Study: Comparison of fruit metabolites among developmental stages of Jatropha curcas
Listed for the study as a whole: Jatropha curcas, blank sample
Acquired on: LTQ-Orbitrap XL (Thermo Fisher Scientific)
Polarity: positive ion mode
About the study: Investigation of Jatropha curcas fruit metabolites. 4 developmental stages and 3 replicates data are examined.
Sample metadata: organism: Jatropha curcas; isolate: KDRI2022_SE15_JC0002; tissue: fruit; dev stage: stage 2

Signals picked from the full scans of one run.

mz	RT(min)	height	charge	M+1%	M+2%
266.233	37.28	1.5e5	1	16	-
257.190	37.28	1.3e5	1	17	-
235.170	37.28	1.2e5	1	17	-
334.237	37.28	1.1e5	1	20	-
342.264	37.28	1.1e5	-	-	-
307.190	37.28	8.9e4	1	20	-
280.248	37.28	7.1e4	-	-	-
452.277	37.31	2.7e5	1	22	-
417.240	37.34	5.9e5	1	23	-
265.180	37.38	2.9e5	1	18	-
436.254	37.41	3.5e5	1	10	-
294.264	37.41	1.2e5	-	-	-
195.601	37.43	8.5e4	2	41	-
745.465	37.47	2.2e5	1	40	11
223.133	37.47	8.0e4	-	-	-
171.102	37.47	8.0e4	-	-	-
433.235	37.52	1.9e5	1	25	-
337.274	37.56	8.4e4	-	-	-
457.232	37.59	1.2e5	1	22	-
325.201	37.68	2.1e5	1	18	-
313.237	37.68	1.2e5	1	20	-
235.175	37.75	9.0e4	-	-	-
496.340	37.78	6.0e5	1	29	-
349.178	37.78	2.0e5	1	18	5
235.185	37.78	8.6e4	-	-	-
235.175	37.78	8.2e4	-	-	-
356.279	37.78	6.6e4	1	20	-
328.248	37.81	6.0e5	1	19	-
275.200	37.81	4.8e5	1	19	-
333.204	37.81	3.5e5	1	19	-
294.214	37.81	1.4e5	-	-	-
352.248	37.81	1.2e5	1	23	-
643.418	37.81	8.1e4	1	29	-
247.190	37.81	7.4e4	-	-	-
264.217	37.81	6.5e4	-	-	-
786.492	37.84	6.6e4	1	54	-
522.355	37.87	2.7e5	1	29	-
498.259	37.87	8.6e4	1	27	-
951.547	37.90	1.3e5	1	45	19
910.521	37.90	1.1e5	1	63	13
